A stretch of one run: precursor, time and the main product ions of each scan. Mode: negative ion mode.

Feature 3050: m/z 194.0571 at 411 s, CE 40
m/z        rel. int.
=====================
50.968     80
79.794     100
102.708    88
145.315    93

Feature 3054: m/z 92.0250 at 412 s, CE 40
m/z        rel. int.
=====================
65.014     100
92.025     19

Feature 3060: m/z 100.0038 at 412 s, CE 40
m/z        rel. int.
=====================
72.993     100
100.004    7

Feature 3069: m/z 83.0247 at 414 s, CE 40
m/z        rel. int.
=====================
68.001     2
83.025     100

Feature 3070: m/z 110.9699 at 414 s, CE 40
m/z        rel. int.
=====================
65.998     85
67.030     38
68.014     100
83.025     24

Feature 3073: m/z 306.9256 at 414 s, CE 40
m/z        rel. int.
=====================
90.971     29
102.957    2
144.946    100
216.931    15

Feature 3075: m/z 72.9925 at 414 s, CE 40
m/z        rel. int.
=====================
53.046     2
54.930     2
70.700     2
72.993     100

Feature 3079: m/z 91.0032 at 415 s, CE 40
m/z        rel. int.
=====================
57.889     55
60.993     70
64.805     57
65.014     100
65.725     62
66.550     53
67.245     63

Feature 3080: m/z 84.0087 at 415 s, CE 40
m/z        rel. int.
=====================
68.001     97
84.008     100

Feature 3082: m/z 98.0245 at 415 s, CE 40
m/z        rel. int.
=====================
78.959     100
98.025     16

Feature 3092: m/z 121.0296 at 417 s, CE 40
m/z        rel. int.
=====================
57.363     2
61.988     5
65.998     3
68.817     2
89.245     2
107.402    2
113.218    2
121.030    100

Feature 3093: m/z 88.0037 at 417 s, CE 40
m/z        rel. int.
=====================
60.992     100
88.004     30

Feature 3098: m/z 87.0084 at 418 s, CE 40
m/z        rel. int.
=====================
67.845     5
87.008     100

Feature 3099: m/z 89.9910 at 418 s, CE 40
m/z        rel. int.
=====================
60.992     100
61.996     4
89.991     5

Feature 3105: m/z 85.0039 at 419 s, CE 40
m/z        rel. int.
=====================
57.993     6
85.004     100

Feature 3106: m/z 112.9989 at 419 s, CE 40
m/z        rel. int.
=====================
68.995     100

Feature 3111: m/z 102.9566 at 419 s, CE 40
m/z        rel. int.
=====================
59.013     100
61.988     2
74.961     5
75.008     3

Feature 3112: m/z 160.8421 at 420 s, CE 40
m/z        rel. int.
=====================
59.013     6
69.999     2
71.013     3
85.029     3
103.989    3
160.842    100

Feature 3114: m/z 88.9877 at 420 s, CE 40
m/z        rel. int.
=====================
60.992     100
88.988     66

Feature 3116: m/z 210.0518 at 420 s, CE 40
m/z        rel. int.
=====================
53.597     100
53.900     97
55.449     90
55.832     87
65.596     87
74.366     98
85.705     90
90.727     87
123.605    92
189.773    99

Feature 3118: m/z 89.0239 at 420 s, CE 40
m/z        rel. int.
=====================
60.992     100
89.024     4

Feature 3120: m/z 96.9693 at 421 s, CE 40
m/z        rel. int.
=====================
78.959     100
96.969     17

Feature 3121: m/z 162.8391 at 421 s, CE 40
m/z        rel. int.
=====================
56.993     4
94.981     4
118.993    22
146.081    4
162.839    100

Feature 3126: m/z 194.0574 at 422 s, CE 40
m/z        rel. int.
=====================
61.062     88
66.911     87
82.894     83
153.855    100

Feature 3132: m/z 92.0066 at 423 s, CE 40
m/z        rel. int.
=====================
65.014     100

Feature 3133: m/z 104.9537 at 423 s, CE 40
m/z        rel. int.
=====================
54.352     50
75.009     100
100.354    48

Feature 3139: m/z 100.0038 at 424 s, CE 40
m/z        rel. int.
=====================
72.993     100
100.004    11

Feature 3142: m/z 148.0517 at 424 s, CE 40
m/z        rel. int.
=====================
72.992     25
76.959     45
86.024     100
86.937     17
88.988     23
118.966    25

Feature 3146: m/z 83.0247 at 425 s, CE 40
m/z        rel. int.
=====================
68.001     2
83.025     100

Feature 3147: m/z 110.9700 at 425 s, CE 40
m/z        rel. int.
=====================
61.988     82
65.998     92
67.030     81
68.014     100
82.963     44
110.974    63

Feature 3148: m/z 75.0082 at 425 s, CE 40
m/z        rel. int.
=====================
53.213     1
58.492     1
62.729     1
72.993     2
75.008     100

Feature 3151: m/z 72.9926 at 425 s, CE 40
m/z        rel. int.
=====================
54.280     2
55.227     2
64.699     2
67.102     2
67.818     2
72.993     100

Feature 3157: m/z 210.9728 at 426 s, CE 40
m/z        rel. int.
=====================
63.898     68
74.024     100
88.988     95
108.974    83
113.094    72
124.894    80
152.140    72

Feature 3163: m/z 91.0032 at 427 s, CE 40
m/z        rel. int.
=====================
62.997     90
72.993     100

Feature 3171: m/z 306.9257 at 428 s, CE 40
m/z        rel. int.
=====================
89.043     4
90.971     21
105.020    2
144.946    100
195.155    2
195.210    2
216.931    15
252.934    2
259.048    2
270.162    3

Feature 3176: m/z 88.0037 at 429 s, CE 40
m/z        rel. int.
=====================
54.089     3
60.993     100
61.294     4
64.136     3
66.853     4
88.004     23

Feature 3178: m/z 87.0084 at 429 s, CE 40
m/z        rel. int.
=====================
51.209     5
87.008     100

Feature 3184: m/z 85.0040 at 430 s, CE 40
m/z        rel. int.
=====================
57.993     7
67.974     1
85.004     100

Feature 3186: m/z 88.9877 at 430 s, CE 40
m/z        rel. int.
=====================
60.992     100
88.988     68

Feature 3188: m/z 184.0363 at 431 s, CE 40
m/z        rel. int.
=====================
51.619     89
59.132     96
60.174     86
113.935    100

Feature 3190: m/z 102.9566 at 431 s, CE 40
m/z        rel. int.
=====================
59.013     100
61.988     3
74.962     5
75.008     2
78.971     3

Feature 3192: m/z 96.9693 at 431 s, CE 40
m/z        rel. int.
=====================
78.959     100
96.969     17

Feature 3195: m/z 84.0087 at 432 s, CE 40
m/z        rel. int.
=====================
57.034     88
68.001     100

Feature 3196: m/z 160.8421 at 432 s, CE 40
m/z        rel. int.
=====================
59.013     3
67.013     3
71.013     3
73.029     4
83.014     3
91.879     2
101.883    2
104.986    4
132.981    3
160.842    100

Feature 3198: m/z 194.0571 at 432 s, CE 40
m/z        rel. int.
=====================
62.851     71
68.619     87
70.593     79
77.734     88
82.232     85
108.744    78
132.362    96
136.585    93
176.329    100

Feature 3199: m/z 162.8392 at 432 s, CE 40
m/z        rel. int.
=====================
91.030     3
92.082     3
94.980     3
118.993    22
162.839    100

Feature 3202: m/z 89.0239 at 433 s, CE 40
m/z        rel. int.
=====================
60.992     100
89.024     5

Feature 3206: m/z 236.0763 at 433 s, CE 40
m/z        rel. int.
=====================
84.045     100
102.860    42
103.108    41
179.965    48

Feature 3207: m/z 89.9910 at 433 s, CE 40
m/z        rel. int.
=====================
60.992     100
61.996     4
89.991     5

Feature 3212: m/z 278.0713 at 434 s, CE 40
m/z        rel. int.
=====================
79.957     100
124.007    51
137.061    44
138.065    30
146.064    27
180.149    25
218.018    22
278.072    91

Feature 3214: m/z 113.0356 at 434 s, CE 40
m/z        rel. int.
=====================
68.995     100

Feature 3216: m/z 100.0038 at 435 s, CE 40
m/z        rel. int.
=====================
72.993     100
100.004    16

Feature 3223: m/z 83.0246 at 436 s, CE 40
m/z        rel. int.
=====================
68.001     2
83.025     100

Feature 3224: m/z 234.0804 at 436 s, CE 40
m/z        rel. int.
=====================
84.045     98
109.029    88
111.934    59
138.930    100
153.836    48

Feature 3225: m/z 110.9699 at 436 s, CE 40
m/z        rel. int.
=====================
53.967     19
65.998     41
67.030     35
68.014     100

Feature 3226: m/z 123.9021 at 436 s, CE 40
m/z        rel. int.
=====================
68.014     4
87.959     3
108.021    3
109.004    6
123.902    100

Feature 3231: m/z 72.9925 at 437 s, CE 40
m/z        rel. int.
=====================
68.400     2
72.993     100

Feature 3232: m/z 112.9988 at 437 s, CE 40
m/z        rel. int.
=====================
68.995     100

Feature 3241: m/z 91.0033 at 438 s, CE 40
m/z        rel. int.
=====================
50.994     84
53.060     100
66.049     95

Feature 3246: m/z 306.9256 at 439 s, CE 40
m/z        rel. int.
=====================
56.033     3
65.998     3
79.957     3
90.971     28
109.114    3
144.946    100
188.192    3
216.931    15
299.312    3

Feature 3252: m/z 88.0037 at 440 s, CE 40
m/z        rel. int.
=====================
60.992     100
81.060     5
88.004     31

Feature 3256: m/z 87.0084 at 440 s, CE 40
m/z        rel. int.
=====================
54.290     5
58.690     5
66.462     4
67.751     5
81.867     4
87.008     100

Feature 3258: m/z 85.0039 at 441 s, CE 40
m/z        rel. int.
=====================
57.993     5
85.004     100

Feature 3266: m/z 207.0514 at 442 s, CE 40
m/z        rel. int.
=====================
58.606     79
89.850     70
111.717    68
118.994    100
137.621    69

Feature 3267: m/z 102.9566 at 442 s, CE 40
m/z        rel. int.
=====================
54.082     3
57.034     3
59.013     100
74.962     6

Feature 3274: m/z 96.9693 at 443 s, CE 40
m/z        rel. int.
=====================
78.959     100
96.969     16

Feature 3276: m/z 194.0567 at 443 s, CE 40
m/z        rel. int.
=====================
78.959     95
111.103    92
142.166    100
161.829    100

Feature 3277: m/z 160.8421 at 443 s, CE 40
m/z        rel. int.
=====================
59.013     4
83.013     3
132.982    3
153.065    2
160.842    100

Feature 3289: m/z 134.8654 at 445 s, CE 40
m/z        rel. int.
=====================
79.957     1
134.866    100

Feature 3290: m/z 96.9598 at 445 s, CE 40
m/z        rel. int.
=====================
78.958     24
79.957     5
96.960     100

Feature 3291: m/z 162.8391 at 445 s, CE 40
m/z        rel. int.
=====================
118.993    11
121.052    1
162.839    100

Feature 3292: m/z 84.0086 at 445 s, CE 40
m/z        rel. int.
=====================
68.001     100

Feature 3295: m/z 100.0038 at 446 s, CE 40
m/z        rel. int.
=====================
72.993     100
100.004    21

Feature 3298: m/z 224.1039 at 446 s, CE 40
m/z        rel. int.
=====================
88.988     100
125.925    45
126.092    41
129.056    94

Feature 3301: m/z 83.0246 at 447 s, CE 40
m/z        rel. int.
=====================
68.001     2
83.025     100

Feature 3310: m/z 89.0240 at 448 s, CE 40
m/z        rel. int.
=====================
60.992     100
89.024     9

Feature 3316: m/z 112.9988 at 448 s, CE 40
m/z        rel. int.
=====================
68.995     100

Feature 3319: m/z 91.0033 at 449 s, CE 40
m/z        rel. int.
=====================
59.645     95
65.014     100

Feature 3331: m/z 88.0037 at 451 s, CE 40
m/z        rel. int.
=====================
56.488     3
60.992     100
70.685     3
88.004     30

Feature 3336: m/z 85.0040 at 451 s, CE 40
m/z        rel. int.
=====================
55.962     1
57.993     5
62.058     1
85.004     100

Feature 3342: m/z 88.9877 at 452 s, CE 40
m/z        rel. int.
=====================
60.992     100
88.988     57

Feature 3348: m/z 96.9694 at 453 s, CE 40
m/z        rel. int.
=====================
78.959     100
96.969     17

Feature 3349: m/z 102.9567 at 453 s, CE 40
m/z        rel. int.
=====================
57.034     6
59.013     100
61.988     6
74.025     4
74.961     8
75.008     4

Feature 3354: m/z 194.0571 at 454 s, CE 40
m/z        rel. int.
=====================
55.205     86
60.101     82
62.102     79
65.224     90
67.973     84
81.741     81
116.470    100
140.870    98

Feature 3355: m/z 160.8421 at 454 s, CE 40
m/z        rel. int.
=====================
59.013     2
73.029     3
83.014     2
83.018     1
121.972    1
132.170    1
160.842    100

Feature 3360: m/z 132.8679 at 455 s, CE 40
m/z        rel. int.
=====================
59.013     2
71.013     4
78.959     1
80.113     1
96.970     2
130.925    1
132.868    100

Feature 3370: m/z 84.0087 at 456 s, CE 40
m/z        rel. int.
=====================
58.005     67
66.051     62
68.001     100

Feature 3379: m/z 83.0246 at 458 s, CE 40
m/z        rel. int.
=====================
66.959     1
68.001     2
83.025     100

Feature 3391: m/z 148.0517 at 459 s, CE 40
m/z        rel. int.
=====================
76.970     100
79.957     39
86.025     48
121.041    32

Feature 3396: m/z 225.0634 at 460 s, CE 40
m/z        rel. int.
=====================
59.013     34
88.988     37
89.024     32
144.046    27
172.041    100
198.036    18

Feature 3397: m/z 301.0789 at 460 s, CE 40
m/z        rel. int.
=====================
78.958     55
96.970     100
110.866    71
136.933    94
288.912    65

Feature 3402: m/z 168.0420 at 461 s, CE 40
m/z        rel. int.
=====================
76.117     98
88.290     99
113.016    100
140.924    96
149.033    92

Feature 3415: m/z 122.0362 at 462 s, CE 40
m/z        rel. int.
=====================
61.988     100
66.010     12
95.025     24
103.957    12
122.036    28

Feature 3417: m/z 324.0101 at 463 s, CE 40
m/z        rel. int.
=====================
60.012     8
76.107     8
144.046    100
177.849    8
188.036    32

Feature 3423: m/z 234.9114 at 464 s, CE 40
m/z        rel. int.
=====================
67.595     49
75.458     69
77.616     57
79.395     55
93.799     59
101.398    62
136.262    61
138.930    100
185.137    56
224.778    61

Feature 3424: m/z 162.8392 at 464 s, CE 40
m/z        rel. int.
=====================
84.075     2
118.993    21
121.052    3
124.872    2
162.839    100

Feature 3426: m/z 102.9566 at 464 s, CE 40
m/z        rel. int.
=====================
59.013     100
61.988     7
74.961     14
75.008     5

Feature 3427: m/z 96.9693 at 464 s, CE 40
m/z        rel. int.
=====================
78.959     100
96.969     18

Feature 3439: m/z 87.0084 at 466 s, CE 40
m/z        rel. int.
=====================
59.013     7
87.008     100

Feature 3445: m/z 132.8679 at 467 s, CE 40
m/z        rel. int.
=====================
51.279     1
71.013     5
96.969     5
99.159     1
126.752    2
132.868    100

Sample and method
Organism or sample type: Canis lupus familiaris
Acquired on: Thermo Q Exactive Orbitrap
Preparation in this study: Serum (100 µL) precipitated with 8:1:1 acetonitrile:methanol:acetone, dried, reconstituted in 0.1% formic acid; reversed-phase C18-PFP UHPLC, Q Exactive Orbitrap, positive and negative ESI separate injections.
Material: serum
This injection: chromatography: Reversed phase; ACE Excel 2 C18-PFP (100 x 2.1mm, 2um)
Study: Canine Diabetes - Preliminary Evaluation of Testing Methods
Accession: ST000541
